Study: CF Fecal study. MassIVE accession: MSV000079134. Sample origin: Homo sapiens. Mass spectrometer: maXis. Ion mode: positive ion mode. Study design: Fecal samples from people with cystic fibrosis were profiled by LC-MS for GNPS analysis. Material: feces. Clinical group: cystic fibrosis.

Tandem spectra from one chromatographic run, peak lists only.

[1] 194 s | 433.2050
ProductMz  I
107.0582  4
120.0791  8
136.0749  8
177.0301  4
230.1522  6
247.1334  6
384.0992  5
431.1862  10
431.2342  6
433.2024  100

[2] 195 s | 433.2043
ProductMz  I
120.0807  6
136.0771  9
187.1036  7
187.1445  6
247.1421  6
315.1064  6
415.2515  7
430.7578  6
431.2614  7
433.2041  100

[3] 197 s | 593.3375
ProductMz  I
102.0537  11
120.0645  10
188.1283  10
227.1045  9
234.1330  100
235.1357  20
375.2103  28
387.1452  9
474.2779  30
593.3384  63

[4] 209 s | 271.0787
ProductMz  I
107.0843  10
121.0629  8
199.1501  8
209.0786  14
219.0628  7
225.0726  15
226.0481  8
253.0672  8
269.1768  12
271.0770  100

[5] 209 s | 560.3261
ProductMz  I
99.0425  6
133.0856  12
155.0698  7
177.1132  7
271.0765  7
305.1552  6
543.3004  100
544.3033  21
557.3243  8
560.3251  58

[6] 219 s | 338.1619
ProductMz  I
143.1179  16
164.0735  7
166.0858  9
182.0801  8
230.1173  9
327.1693  8
327.6681  7
335.6540  10
336.1589  8
338.1614  100

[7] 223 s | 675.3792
ProductMz  I
133.0852  15
175.0971  11
177.1120  14
199.0968  12
213.1243  13
305.1585  9
393.2129  8
631.3481  10
673.3387  16
675.3790  100

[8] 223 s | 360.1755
ProductMz  I
199.1790  17
227.1771  29
230.1134  15
252.1246  9
305.1547  9
349.1838  13
349.6857  10
357.6655  8
358.2705  12
360.1752  100

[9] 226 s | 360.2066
ProductMz  I
122.0625  35
133.0862  100
144.0766  40
155.0700  51
166.0890  45
177.1122  74
197.1085  43
219.1228  71
241.1356  42
305.1606  50

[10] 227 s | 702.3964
ProductMz  I
133.0844  3
214.0220  2
283.9851  2
488.2223  2
682.4155  2
698.3715  2
698.4462  3
699.3931  4
699.4442  4
702.3964  100

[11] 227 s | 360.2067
ProductMz  I
133.0856  45
144.0767  43
166.0912  46
177.1116  58
188.1050  50
199.1808  52
210.1152  33
227.1754  100
314.2205  27
351.1989  45

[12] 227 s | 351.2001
ProductMz  I
102.0677  17
133.0861  100
144.0769  29
155.0989  29
166.0898  43
177.1122  43
188.1050  26
199.1250  16
210.1155  18
221.1369  29

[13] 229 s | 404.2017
ProductMz  I
133.0854  6
230.1137  6
252.1252  10
305.1581  6
349.1809  5
393.2090  17
393.7109  10
394.2110  6
401.6934  7
404.2017  100

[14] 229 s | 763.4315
ProductMz  I
99.0432  9
133.0857  22
155.0694  15
173.0813  11
175.0980  9
177.1127  11
265.1663  8
359.1564  11
761.3928  40
763.4283  100

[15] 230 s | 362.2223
ProductMz  I
102.0666  15
133.0861  100
146.0932  27
151.0957  8
155.0988  70
164.1029  9
177.1122  96
199.1250  16
221.1383  26
353.2168  8

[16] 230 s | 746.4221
ProductMz  I
130.0890  4
131.0725  3
133.0835  3
227.1736  3
263.1380  4
359.1577  3
742.3967  7
743.3998  3
743.4665  4
746.4221  100

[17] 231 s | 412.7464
ProductMz  I
133.0858  85
155.0698  42
177.1122  59
219.1226  39
241.1343  45
263.1489  47
285.1610  47
305.1583  25
404.2324  100
404.7335  46

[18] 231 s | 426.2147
ProductMz  I
133.0849  12
230.1146  9
252.1265  12
274.1406  10
296.1516  11
415.2255  26
415.7243  16
416.2258  11
423.2075  9
426.2151  100

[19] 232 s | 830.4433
ProductMz  I
133.0852  3
177.1111  2
671.3791  2
809.4522  2
810.4499  2
826.4868  6
827.4891  3
828.4008  2
828.5161  2
830.4426  100

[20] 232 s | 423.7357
ProductMz  I
133.0863  38
238.0503  21
252.1281  28
274.1399  43
393.2071  20
404.2324  43
404.7354  23
415.2234  100
415.7233  32
422.0978  25

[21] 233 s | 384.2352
ProductMz  I
102.0673  19
124.0800  25
133.0858  100
146.0937  32
155.0983  72
177.1119  85
199.1249  32
221.1383  51
243.1509  17
265.1639  14

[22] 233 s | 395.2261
ProductMz  I
133.0858  100
144.0760  50
155.0979  37
166.0905  56
177.1116  98
188.1045  48
199.1239  51
210.1155  28
221.1393  38
393.2218  28

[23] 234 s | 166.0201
ProductMz  I
99.0135  2
108.0437  2
121.0379  2
133.0407  1
134.0472  12
135.0526  2
137.0163  19
138.0027  2
138.0240  6
166.0195  100

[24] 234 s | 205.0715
ProductMz  I
106.0647  12
107.0723  14
108.0797  7
122.0593  15
136.0757  83
137.0166  8
137.0788  9
166.0198  100
167.0218  8
205.0710  82

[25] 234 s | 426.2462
ProductMz  I
133.0862  100
144.0775  26
166.0890  40
177.1110  75
188.1030  52
221.1371  30
232.1297  29
241.1362  31
417.2390  64
417.7403  27

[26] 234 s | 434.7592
ProductMz  I
133.0860  20
177.1125  18
214.9876  15
216.9850  16
241.1360  14
247.9505  12
263.1465  11
426.2436  18
432.0046  100
433.0093  34

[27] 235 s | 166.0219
ProductMz  I
106.0285  2
108.0438  3
110.0049  2
133.0393  4
134.0478  19
135.0491  1
137.0173  24
138.0018  2
138.0240  4
166.0201  100

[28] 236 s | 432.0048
ProductMz  I
133.0859  6
214.9878  23
236.0332  9
245.9509  25
246.9584  12
247.9525  7
255.9459  7
370.0834  9
371.0839  5
432.0036  100

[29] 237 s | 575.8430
ProductMz  I
133.0857  83
177.1123  50
239.1480  28
247.1102  25
287.1477  24
331.1743  26
567.3292  100
567.8318  57
568.3291  25
575.8439  49

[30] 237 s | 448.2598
ProductMz  I
133.0856  100
166.0897  53
177.1121  70
188.1026  61
210.1157  34
219.1239  29
221.1375  46
232.1287  37
439.2527  90
439.7547  56

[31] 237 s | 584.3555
ProductMz  I
133.0859  37
177.1123  23
261.1295  16
567.3294  42
567.8314  24
575.8431  49
576.3423  31
578.3224  100
578.8224  39
579.3256  15

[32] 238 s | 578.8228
ProductMz  I
133.0859  100
177.1120  50
305.1554  30
349.1843  36
393.2077  37
437.2357  34
567.3283  41
567.8315  26
575.8421  28
578.8210  37

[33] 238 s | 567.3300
ProductMz  I
133.0858  100
177.1116  48
239.1481  44
243.1230  26
283.1759  37
287.1505  26
327.1983  41
371.2272  31
459.2811  23
567.3290  54

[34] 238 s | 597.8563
ProductMz  I
133.0853  83
177.1128  49
239.1492  19
261.1291  19
305.1552  17
349.1822  21
589.3414  100
589.8444  63
590.3436  18
597.8550  59

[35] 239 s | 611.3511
ProductMz  I
133.0860  49
177.1117  24
437.2357  26
481.2614  18
600.3334  100
600.8354  88
601.3387  31
608.3178  37
608.8403  47
609.3459  41

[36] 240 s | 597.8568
ProductMz  I
133.0858  100
177.1124  84
195.1220  40
261.1318  33
287.1466  44
349.1810  37
437.2356  34
589.3441  83
589.8427  44
597.8537  45

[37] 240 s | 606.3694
ProductMz  I
133.0855  85
177.1115  38
437.2357  32
589.3400  24
589.8419  33
597.8572  65
598.3591  42
600.3352  100
600.8350  40
606.3673  28

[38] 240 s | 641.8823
ProductMz  I
133.0858  100
177.1125  59
221.1386  30
305.1575  25
393.2073  32
481.2586  25
633.3688  34
633.8696  45
638.3069  25
641.8793  65

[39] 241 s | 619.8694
ProductMz  I
133.0854  100
177.1125  62
239.1489  29
349.1805  30
393.2083  29
437.2342  42
540.0045  28
611.3552  86
611.8567  63
619.8679  78

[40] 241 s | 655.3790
ProductMz  I
133.0856  67
177.1116  36
327.2010  22
644.3609  100
644.8612  96
645.3628  24
652.3430  42
652.8696  80
653.3732  76
653.8751  38

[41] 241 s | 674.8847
ProductMz  I
133.0856  79
177.1130  39
283.1751  22
663.8936  40
664.3947  38
666.3732  61
666.8737  46
672.4075  25
672.9112  30
674.8815  100

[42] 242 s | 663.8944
ProductMz  I
133.0860  100
177.1110  64
283.1743  21
481.2589  25
655.3781  31
655.8857  21
660.3224  20
660.8301  23
661.3306  21
663.8934  58

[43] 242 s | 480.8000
ProductMz  I
133.0853  100
144.0778  29
177.1121  80
188.1005  27
199.1234  24
221.1392  75
232.1292  27
243.1519  43
265.1623  20
472.2801  20

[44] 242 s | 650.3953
ProductMz  I
133.0858  55
177.1125  22
633.3648  23
641.8808  100
642.3824  66
642.8865  23
644.3592  93
644.8610  77
645.3619  19
650.3959  49

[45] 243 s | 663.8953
ProductMz  I
133.0859  78
177.1122  34
243.1215  13
287.1503  13
305.1564  15
393.2090  17
481.2603  15
655.3819  59
655.8820  41
663.8959  100

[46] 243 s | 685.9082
ProductMz  I
133.0856  100
137.0598  23
155.0700  21
177.1128  44
195.1219  23
327.2003  27
331.1736  21
349.1815  38
677.3926  31
685.9091  80

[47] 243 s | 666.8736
ProductMz  I
133.0856  100
177.1123  44
305.1568  25
393.2108  23
655.3806  46
655.8835  25
663.8954  100
664.3952  62
664.8985  52
666.8750  62

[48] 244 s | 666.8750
ProductMz  I
133.0857  100
177.1120  57
437.2344  32
481.2610  25
655.3800  41
655.8825  27
663.8955  73
664.3979  57
664.8990  24
666.8744  78

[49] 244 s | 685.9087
ProductMz  I
111.0435  10
133.0863  60
177.1125  28
349.1829  11
393.2115  11
437.2343  10
677.3956  40
677.8991  23
678.3973  9
685.9075  100

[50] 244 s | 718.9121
ProductMz  I
133.0859  98
177.1116  52
481.2608  29
525.2886  26
707.9234  40
708.4216  31
710.3989  33
710.9000  25
716.4348  49
718.9103  100

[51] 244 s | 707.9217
ProductMz  I
133.0856  100
177.1124  35
283.1737  23
349.1809  19
393.2090  19
419.2255  20
699.4063  29
704.3541  19
704.8617  21
707.9213  99

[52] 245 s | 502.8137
ProductMz  I
133.0859  100
136.0732  18
155.0975  25
177.1125  41
221.1396  25
261.1295  19
393.2070  22
437.2345  27
481.2601  28
501.2630  20

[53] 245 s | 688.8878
ProductMz  I
133.0861  100
177.1119  45
393.2097  20
525.2855  17
677.3942  29
677.8987  37
685.9082  88
686.4101  74
686.9110  37
688.8884  76

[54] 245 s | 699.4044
ProductMz  I
133.0858  66
177.1124  25
437.2352  12
688.3848  42
688.8898  23
696.3705  19
696.8981  65
697.4003  52
697.9009  23
699.3953  100

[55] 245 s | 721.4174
ProductMz  I
133.0858  45
177.1119  25
481.2617  13
710.4001  43
710.9012  27
711.4008  14
718.3799  27
718.9114  100
719.4140  70
719.9166  34

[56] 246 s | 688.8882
ProductMz  I
133.0857  100
177.1120  55
393.2129  20
481.2601  34
677.3932  45
677.8937  25
685.9077  95
686.4095  60
686.9136  30
688.8876  65

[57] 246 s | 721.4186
ProductMz  I
133.0863  68
177.1122  27
525.2883  10
710.4014  19
710.8998  19
718.3837  15
718.9100  48
719.4145  35
719.9156  23
721.4113  100

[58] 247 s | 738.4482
ProductMz  I
133.0860  98
177.1118  36
437.2362  15
481.2610  19
729.9351  51
730.4363  39
730.9413  19
732.4125  60
732.9141  38
738.4487  100

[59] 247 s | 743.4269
ProductMz  I
133.0861  41
177.1118  21
525.2861  13
732.4137  27
732.9138  26
733.4161  14
740.3973  23
740.9257  100
741.4269  79
741.9266  43

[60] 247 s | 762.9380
ProductMz  I
133.0856  100
177.1114  29
481.2619  17
751.9495  20
752.4464  20
754.4209  25
754.9224  21
760.4587  45
760.9636  37
762.9356  79
